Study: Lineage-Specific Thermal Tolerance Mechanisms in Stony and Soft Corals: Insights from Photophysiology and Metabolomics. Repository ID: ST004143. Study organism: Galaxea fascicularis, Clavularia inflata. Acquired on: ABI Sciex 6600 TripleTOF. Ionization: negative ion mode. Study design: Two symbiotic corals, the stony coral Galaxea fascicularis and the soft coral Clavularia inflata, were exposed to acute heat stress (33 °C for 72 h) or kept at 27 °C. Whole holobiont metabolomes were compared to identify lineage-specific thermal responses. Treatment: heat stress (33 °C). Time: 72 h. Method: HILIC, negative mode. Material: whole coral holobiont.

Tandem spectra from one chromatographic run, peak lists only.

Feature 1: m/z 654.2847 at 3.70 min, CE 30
(594.246,0.53)
(594.272,1.00)

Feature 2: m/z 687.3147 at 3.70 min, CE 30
(101.024,0.11)
(152.037,0.09)
(271.169,0.30)
(271.186,0.09)
(289.176,1.00)
(397.129,0.59)
(397.156,0.07)
(415.137,0.93)

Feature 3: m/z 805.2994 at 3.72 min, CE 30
(152.042,0.07)
(371.001,0.04)
(413.012,0.05)
(431.013,0.31)
(431.027,0.32)
(685.241,0.07)
(685.282,0.67)
(745.284,1.00)
(745.317,0.25)

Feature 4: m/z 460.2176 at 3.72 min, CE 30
(61.991,0.07)
(159.012,0.28)
(203.083,0.21)
(217.000,0.27)
(218.013,0.09)
(225.132,0.05)
(257.199,0.15)
(257.981,0.24)
(298.990,0.05)
(299.000,0.16)
(302.020,0.16)
(318.009,0.70)
(386.214,0.68)
(430.187,0.19)
(430.216,1.00)
(442.210,0.06)
(460.224,0.13)

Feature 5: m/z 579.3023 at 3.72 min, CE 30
(549.288,1.00)
(549.306,0.67)

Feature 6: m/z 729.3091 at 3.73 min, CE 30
(355.025,0.32)
(613.247,0.31)
(625.227,0.53)
(647.312,1.00)
(669.289,0.56)

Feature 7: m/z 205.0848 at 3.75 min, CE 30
(59.014,1.00)
(59.023,0.13)
(61.018,0.32)
(61.988,0.44)
(91.052,0.39)
(115.058,0.35)
(122.072,0.27)
(133.069,0.28)

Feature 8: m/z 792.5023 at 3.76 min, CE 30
(241.000,0.01)
(792.502,1.00)

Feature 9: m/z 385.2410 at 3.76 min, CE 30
(59.013,0.98)
(87.056,0.45)
(130.083,1.00)
(131.082,0.55)
(385.242,0.94)

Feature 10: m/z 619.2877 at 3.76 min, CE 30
(152.993,0.09)
(558.963,0.28)
(575.267,0.09)
(619.280,1.00)

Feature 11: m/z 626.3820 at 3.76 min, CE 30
(152.998,0.03)
(539.143,0.14)
(539.169,0.10)
(626.385,1.00)

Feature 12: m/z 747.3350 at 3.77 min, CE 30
(271.167,0.06)
(289.192,0.21)
(397.130,0.19)
(415.142,1.00)
(687.312,0.22)
(687.333,0.15)

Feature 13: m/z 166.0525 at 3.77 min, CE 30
(79.958,1.00)
(79.965,0.27)

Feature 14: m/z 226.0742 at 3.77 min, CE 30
(59.014,0.83)
(79.957,0.39)
(152.038,1.00)

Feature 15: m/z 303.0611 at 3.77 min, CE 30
(59.014,1.00)
(61.016,0.09)
(141.003,0.64)
(159.015,0.82)
(160.016,0.43)
(161.016,0.50)
(201.024,0.32)
(203.023,0.24)
(220.997,0.08)
(243.000,0.79)

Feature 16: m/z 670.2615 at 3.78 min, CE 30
(295.984,0.47)
(377.240,0.09)
(458.962,0.02)
(554.221,0.05)
(596.335,0.50)
(610.230,0.11)
(670.267,1.00)

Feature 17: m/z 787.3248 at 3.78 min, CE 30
(437.104,1.00)
(437.124,0.40)

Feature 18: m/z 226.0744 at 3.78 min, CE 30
(59.015,0.86)
(79.958,0.39)
(152.039,1.00)

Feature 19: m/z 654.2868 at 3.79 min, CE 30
(262.012,0.05)
(279.995,0.05)
(280.006,0.19)
(491.250,0.07)
(538.237,0.58)
(538.259,0.08)
(538.344,0.15)
(594.233,0.12)
(594.257,0.77)
(594.280,1.00)

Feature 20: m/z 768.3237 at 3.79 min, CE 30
(61.989,1.00)

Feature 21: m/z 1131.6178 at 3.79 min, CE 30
(817.373,0.08)
(1071.560,0.19)
(1071.583,0.44)
(1071.622,1.00)
(1071.663,0.14)

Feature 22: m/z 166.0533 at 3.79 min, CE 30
(79.956,1.00)
(80.966,0.08)
(136.049,0.35)
(166.050,0.42)

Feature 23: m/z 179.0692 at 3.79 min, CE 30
(59.014,1.00)

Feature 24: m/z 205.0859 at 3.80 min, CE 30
(59.015,0.74)
(61.016,1.00)

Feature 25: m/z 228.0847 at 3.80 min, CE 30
(59.015,0.25)
(60.994,0.36)
(79.957,1.00)
(81.951,0.05)
(106.981,0.22)
(136.008,0.10)
(152.038,0.09)
(154.034,0.74)

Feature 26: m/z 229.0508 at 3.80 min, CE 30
(61.988,1.00)
(79.958,0.06)

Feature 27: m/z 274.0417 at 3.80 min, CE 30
(106.980,1.00)

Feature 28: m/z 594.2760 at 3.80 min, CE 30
(152.991,0.03)
(538.228,0.18)
(594.275,1.00)

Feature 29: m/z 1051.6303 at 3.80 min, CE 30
(795.395,0.21)
(797.406,0.09)
(1051.624,1.00)

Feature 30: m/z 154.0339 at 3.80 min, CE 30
(57.980,0.34)
(81.953,1.00)
